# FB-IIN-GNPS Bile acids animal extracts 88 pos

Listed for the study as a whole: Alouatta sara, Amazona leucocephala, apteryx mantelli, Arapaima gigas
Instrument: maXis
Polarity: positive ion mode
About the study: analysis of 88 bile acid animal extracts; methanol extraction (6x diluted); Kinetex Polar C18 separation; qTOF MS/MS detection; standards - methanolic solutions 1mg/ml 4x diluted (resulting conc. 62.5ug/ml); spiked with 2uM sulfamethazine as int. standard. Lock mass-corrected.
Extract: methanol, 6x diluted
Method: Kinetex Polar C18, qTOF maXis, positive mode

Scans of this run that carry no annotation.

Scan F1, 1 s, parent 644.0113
513.170 5
543.944 5
582.020 5
602.023 11
603.021 14
622.027 7
637.980 7
640.997 6
644.011 100

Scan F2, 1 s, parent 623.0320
393.970 18
413.977 13
415.972 11
455.989 16
475.993 21
477.990 34
540.006 92
541.009 10
558.018 26
623.032 100

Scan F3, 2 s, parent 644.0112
268.925 6
332.939 6
455.981 9
477.987 8
517.970 5
540.014 8
582.025 12
602.019 26
644.015 100

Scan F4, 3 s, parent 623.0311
393.971 20
413.977 11
415.971 12
455.988 17
475.993 18
477.989 37
540.007 88
541.010 11
558.017 31
623.032 100

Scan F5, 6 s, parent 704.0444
468.466 4
507.177 4
602.029 20
622.041 7
644.009 100
645.009 13
677.987 5

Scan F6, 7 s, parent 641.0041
582.032 20
602.024 100
603.032 9
641.010 25

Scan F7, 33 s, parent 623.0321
393.970 19
413.976 13
415.973 13
455.988 17
475.994 20
477.990 38
540.006 100
541.009 11
558.016 34
623.033 100

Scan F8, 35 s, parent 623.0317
393.972 18
413.978 12
415.972 13
455.987 18
475.992 18
477.989 34
540.007 93
541.008 12
558.018 30
623.031 100

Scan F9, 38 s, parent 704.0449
199.024 5
602.011 20
644.012 100
645.020 16
696.961 5

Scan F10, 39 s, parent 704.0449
602.012 12
644.010 100
645.013 21
665.990 4

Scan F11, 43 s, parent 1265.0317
324.952 5
622.024 13
644.009 100
645.014 17
856.795 4

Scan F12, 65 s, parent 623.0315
331.953 11
393.970 18
413.977 12
415.972 13
455.989 17
475.993 22
477.990 36
540.006 97
558.016 28
623.032 100

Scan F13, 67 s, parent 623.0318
393.970 18
413.977 13
415.973 12
455.987 16
475.993 18
477.988 35
540.006 91
541.010 11
558.018 28
623.032 100

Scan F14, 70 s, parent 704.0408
267.076 7
582.029 6
602.021 18
644.009 100
645.014 15
646.013 4
657.942 4
685.968 7

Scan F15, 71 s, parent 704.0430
301.941 4
532.713 4
582.024 7
594.986 4
602.022 14
622.021 7
644.008 100
645.017 25

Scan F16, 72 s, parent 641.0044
561.991 16
582.001 26
602.025 100
603.034 30
604.012 16
641.000 21

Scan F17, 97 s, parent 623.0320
393.970 17
413.979 14
415.971 12
455.989 16
475.994 17
477.989 37
540.006 91
541.010 11
558.016 28
623.033 100

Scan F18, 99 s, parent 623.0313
393.970 17
413.977 11
415.972 12
455.987 15
475.993 20
477.988 35
540.006 91
541.009 10
558.017 30
623.032 100

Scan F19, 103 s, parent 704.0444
200.948 5
394.896 5
405.040 5
602.031 14
622.012 5
623.034 5
644.010 100
645.013 21
646.009 7
685.993 10

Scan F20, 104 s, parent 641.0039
519.000 16
602.017 100

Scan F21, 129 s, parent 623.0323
393.971 17
413.977 10
415.972 12
455.986 17
475.993 21
477.990 33
540.006 93
541.009 10
558.017 31
623.032 100

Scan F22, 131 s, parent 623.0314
393.971 17
413.976 10
415.972 15
455.987 16
475.993 19
477.989 33
540.005 88
541.011 11
558.015 30
623.032 100

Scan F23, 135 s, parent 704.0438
468.900 5
602.025 22
644.009 100
645.016 9

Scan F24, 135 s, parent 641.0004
138.985 9
414.968 10
602.025 100
603.049 16

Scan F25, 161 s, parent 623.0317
393.971 19
413.978 12
415.972 12
455.988 17
475.994 20
477.990 37
540.007 95
541.008 13
558.016 30
623.031 100

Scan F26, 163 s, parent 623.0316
393.970 20
413.977 12
415.972 13
455.988 16
475.994 21
477.990 34
540.006 90
541.010 13
558.016 28
623.031 100

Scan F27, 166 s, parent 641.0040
439.861 10
540.021 11
582.025 15
584.875 11
602.023 100
603.024 22
619.994 13
622.007 11
641.003 25

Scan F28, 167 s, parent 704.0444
399.070 5
432.956 5
446.837 4
461.680 5
589.818 4
602.020 14
623.034 5
644.010 100
645.016 30

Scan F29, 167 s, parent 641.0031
308.774 8
349.229 7
518.002 8
539.997 9
602.025 100
603.030 20
620.222 7

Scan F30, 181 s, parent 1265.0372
577.952 4
622.016 11
644.011 100
645.011 14
1009.243 5

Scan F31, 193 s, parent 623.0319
393.971 15
413.978 9
415.972 11
455.987 15
475.994 17
477.990 29
540.006 86
541.009 10
558.016 29
623.032 100

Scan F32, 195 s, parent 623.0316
393.971 17
413.976 12
415.971 14
455.987 18
475.992 18
477.989 33
540.006 91
541.009 10
558.016 32
623.032 100

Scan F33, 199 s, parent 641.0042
252.935 11
582.040 14
591.930 13
602.025 100
603.025 34
641.008 25

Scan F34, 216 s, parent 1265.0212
178.061 5
622.023 11
644.008 100
645.014 11
992.169 5
1107.654 5

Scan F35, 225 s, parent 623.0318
393.970 17
413.977 12
415.972 11
455.988 15
475.994 19
477.989 32
540.007 94
541.010 11
558.016 31
623.033 100

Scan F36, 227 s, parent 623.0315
393.970 16
413.978 12
415.972 11
455.987 15
475.993 17
477.989 32
540.006 90
541.009 12
558.016 29
623.032 100

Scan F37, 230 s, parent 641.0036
194.946 10
326.982 9
393.990 9
441.145 11
582.026 9
602.018 100
603.033 12
622.044 13

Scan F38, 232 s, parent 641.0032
352.949 8
540.008 8
582.008 8
602.023 100
603.020 18
622.025 7
640.995 8

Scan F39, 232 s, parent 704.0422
435.130 5
602.025 12
622.047 5
644.015 100
645.017 21

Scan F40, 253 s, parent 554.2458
148.003 5
395.255 2
413.265 2
484.261 2
503.272 2
516.181 2
518.213 3
519.242 2
536.236 17
554.245 100

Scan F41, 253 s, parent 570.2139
213.168 8
514.177 10
516.186 100
517.187 22
518.198 9
534.198 36
535.200 16
536.200 8
552.210 23
570.219 31

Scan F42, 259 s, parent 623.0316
393.970 21
413.976 12
415.972 12
455.987 20
475.995 23
477.989 36
540.006 100
541.009 11
558.016 34
623.032 100

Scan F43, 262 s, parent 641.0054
366.006 14
480.714 12
518.028 15
587.223 12
602.027 100
603.021 15
622.033 16

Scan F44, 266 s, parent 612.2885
148.003 2
219.999 2
256.016 6
542.289 2
556.263 2
594.279 7
595.278 2
596.277 2
610.262 2
612.289 100

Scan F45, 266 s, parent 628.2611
393.185 12
574.230 100
575.229 33
592.238 73
593.242 22
594.246 17
610.245 57
611.253 16
612.263 11
628.260 49

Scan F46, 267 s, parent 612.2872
256.018 10
515.908 1
520.257 2
560.303 3
577.278 2
592.243 2
594.272 13
596.274 2
610.268 2
612.289 100

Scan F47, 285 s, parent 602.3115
274.946 4
600.294 10
602.309 100

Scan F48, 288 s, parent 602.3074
226.014 8
260.006 4
341.282 4
560.272 6
576.242 5
594.268 4
596.293 12
597.295 4
600.287 11
602.310 100

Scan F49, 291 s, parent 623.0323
393.970 17
413.976 13
415.973 12
455.988 17
475.993 23
477.989 35
540.006 100
541.011 10
558.017 32
623.032 100

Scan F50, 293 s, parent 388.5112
147.116 7
159.116 9
207.137 7
213.163 16
241.196 6
247.170 6
261.182 6
337.248 14
355.265 100
373.271 6

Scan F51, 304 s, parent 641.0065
132.988 18
168.071 16
310.382 15
495.050 15
518.035 20
602.021 100
602.069 26

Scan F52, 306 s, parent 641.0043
133.035 14
455.979 13
602.021 100
603.042 17

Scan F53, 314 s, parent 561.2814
142.938 100
148.005 16
179.113 6
301.257 5
441.335 13
442.331 11
443.340 6
528.309 18
529.307 6
561.284 80

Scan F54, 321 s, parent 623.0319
331.954 10
393.971 20
413.975 13
415.971 12
455.986 20
475.993 22
477.990 38
540.006 92
558.016 34
623.031 100

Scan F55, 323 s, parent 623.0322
331.954 11
393.970 22
413.976 15
415.973 13
455.987 19
475.993 20
477.990 38
540.006 100
558.017 32
623.032 99

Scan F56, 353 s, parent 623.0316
393.970 21
413.977 12
415.971 13
455.987 19
475.993 25
477.989 36
540.007 100
541.009 13
558.017 33
623.033 85

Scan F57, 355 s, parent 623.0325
393.970 20
413.977 11
415.973 13
455.987 18
475.994 20
477.989 37
540.006 100
541.009 12
558.016 32
623.032 99

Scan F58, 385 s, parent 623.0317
331.954 12
393.971 20
413.976 13
415.972 12
455.986 20
475.994 22
477.989 36
540.006 100
558.018 28
623.033 96

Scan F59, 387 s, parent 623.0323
393.971 19
413.978 12
415.973 14
455.987 17
475.994 20
477.990 33
540.008 92
541.009 10
558.016 34
623.033 100

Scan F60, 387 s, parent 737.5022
133.087 3
184.074 4
546.346 3
644.016 2
737.503 100

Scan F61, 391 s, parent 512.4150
104.107 78
105.112 15
125.001 17
133.086 45
177.112 24
184.073 100
185.076 11
283.179 8
327.204 32
510.390 31

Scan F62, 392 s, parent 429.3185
141.154 1
186.934 1
261.132 2
311.293 14
312.299 2
324.327 5
325.328 3
364.945 1
429.319 100

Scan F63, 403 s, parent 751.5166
134.070 1
134.091 1
184.073 1
187.962 1
239.152 1
381.186 1
540.003 1
711.931 1
729.956 1
751.516 100

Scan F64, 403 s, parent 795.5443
133.083 2
184.071 8
199.115 2
602.017 2
622.035 2
711.891 2
711.946 3
729.949 2
731.923 3
795.545 100

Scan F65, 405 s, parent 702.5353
133.085 65
176.077 6
177.113 35
178.114 7
184.073 100
221.138 9
283.178 6
503.306 38
504.316 9
644.006 25

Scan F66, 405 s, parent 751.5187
184.068 13
185.080 5
317.203 5
380.133 5
437.087 4
540.002 10
665.001 5
708.143 5
729.943 8
751.514 100

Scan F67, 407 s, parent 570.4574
133.085 100
134.088 8
177.113 66
178.115 10
195.122 6
221.137 10
283.174 11
327.200 16
371.227 57
531.257 14

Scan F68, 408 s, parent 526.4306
133.085 100
134.091 12
177.113 33
184.072 32
221.143 12
283.173 13
319.110 18
327.202 79
328.204 19
375.169 21

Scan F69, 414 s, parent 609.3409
207.017 3
607.318 4
609.338 100

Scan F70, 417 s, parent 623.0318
331.954 11
393.970 20
413.976 14
455.985 20
475.995 20
477.991 34
540.006 95
541.008 12
558.017 30
623.032 100

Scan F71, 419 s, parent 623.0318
331.955 13
393.969 22
413.978 13
415.974 14
455.988 18
475.994 22
477.990 39
540.006 100
558.016 33
623.033 99

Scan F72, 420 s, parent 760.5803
115.076 6
133.088 16
165.044 6
177.114 12
184.073 100
185.078 7
265.162 7
523.272 6
547.336 11
623.493 6

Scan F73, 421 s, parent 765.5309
184.075 9
185.076 2
243.849 2
256.047 2
355.219 2
371.222 2
381.301 2
623.500 3
636.831 2
765.533 100

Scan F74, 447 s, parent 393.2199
174.990 20
189.008 26
309.156 21
311.166 21
325.144 26
327.164 100
328.170 31
329.179 67
347.188 95
365.196 33

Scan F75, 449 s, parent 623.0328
331.953 12
393.970 21
413.977 15
455.988 17
475.996 22
477.989 40
540.006 100
541.009 13
558.019 32
623.033 95

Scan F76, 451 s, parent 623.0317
331.954 10
393.971 19
413.977 15
415.973 14
455.989 17
475.995 22
477.990 40
540.006 99
558.020 31
623.033 100

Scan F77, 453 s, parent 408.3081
150.092 13
164.105 17
178.123 18
184.077 21
206.151 20
221.177 23
248.165 16
250.177 100
251.182 28
266.173 29

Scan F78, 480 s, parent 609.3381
217.123 3
283.280 3
303.052 3
311.292 4
609.340 100

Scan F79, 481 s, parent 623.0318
331.953 10
393.970 17
413.976 15
415.971 13
455.987 21
475.994 18
477.989 38
540.006 98
558.018 28
623.031 100

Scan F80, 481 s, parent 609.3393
193.074 2
283.257 2
609.339 100

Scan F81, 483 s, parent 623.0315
393.969 20
413.977 15
415.972 13
455.988 21
475.994 23
477.989 42
540.006 90
541.009 11
558.017 35
623.032 100

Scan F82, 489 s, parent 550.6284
179.133 5
268.293 6
550.624 100

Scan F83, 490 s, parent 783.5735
184.073 100
185.076 7
301.143 4
393.299 36
394.299 9
413.268 21
414.272 4

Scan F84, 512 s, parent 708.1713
184.072 16
285.008 11
311.300 10
342.023 9
356.065 11
357.069 11
358.061 16
361.024 11
362.021 15
708.168 100

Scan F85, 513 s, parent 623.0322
393.970 20
413.976 12
415.972 12
455.987 19
475.994 22
477.989 39
540.005 97
541.011 12
558.017 32
623.032 100

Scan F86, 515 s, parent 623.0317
393.972 25
413.976 17
415.971 13
455.988 22
475.993 26
477.989 41
540.006 100
541.009 12
558.017 34
623.032 99

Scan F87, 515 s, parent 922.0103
415.180 9
416.178 5
471.237 10
472.244 6
527.301 10
528.302 8
563.226 3
564.228 2
581.242 3
922.013 100

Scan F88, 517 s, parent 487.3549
259.111 4
277.123 100
278.126 19
279.130 5
319.169 18
320.171 4

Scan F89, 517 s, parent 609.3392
95.087 6
124.088 15
125.083 5
265.014 4
331.849 4
606.437 4
607.329 6
607.404 6
609.339 100

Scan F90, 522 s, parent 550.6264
237.182 3
250.249 3
282.279 13
295.278 7
296.256 3
297.296 3
298.350 5
467.265 3
494.005 5
550.626 100

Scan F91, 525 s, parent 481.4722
198.189 9
225.233 18
226.219 88
227.220 12
243.243 12
254.240 5
281.294 14
282.279 100
283.281 29
299.316 10

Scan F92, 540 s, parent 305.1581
182.115 5
212.243 5
277.122 5
287.918 5
303.128 5
305.157 100

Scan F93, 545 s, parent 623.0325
393.970 19
413.977 11
415.971 13
455.988 19
475.993 18
477.990 34
540.006 99
541.009 9
558.016 31
623.031 100

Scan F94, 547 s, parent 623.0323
393.972 18
413.975 11
415.972 14
455.987 16
475.995 20
477.988 37
540.006 97
541.009 12
558.017 30
623.032 100

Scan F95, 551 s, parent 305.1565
212.250 5
213.239 6
228.170 6
303.184 6
305.155 100

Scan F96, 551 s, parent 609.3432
95.089 2
123.115 2
181.161 2
280.258 3
308.294 5
310.315 5
325.318 3
325.353 2
391.254 2
609.340 100

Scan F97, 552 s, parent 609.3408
132.105 3
194.119 2
280.265 3
307.311 3
308.298 9
310.304 4
325.316 3
413.262 2
607.099 2
609.338 100

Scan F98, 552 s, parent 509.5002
226.215 6
253.264 11
254.248 85
255.251 16
271.273 24
281.294 15
282.280 100
283.281 16
299.304 12
310.311 5

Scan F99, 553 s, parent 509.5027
226.215 10
253.264 12
254.248 100
255.250 18
271.272 9
281.297 11
282.279 87
283.284 18
299.302 8
310.309 7

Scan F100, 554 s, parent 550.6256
109.101 6
237.004 5
280.266 7
282.280 16
293.262 7
295.050 5
313.296 6
493.314 6
494.002 19
550.629 100
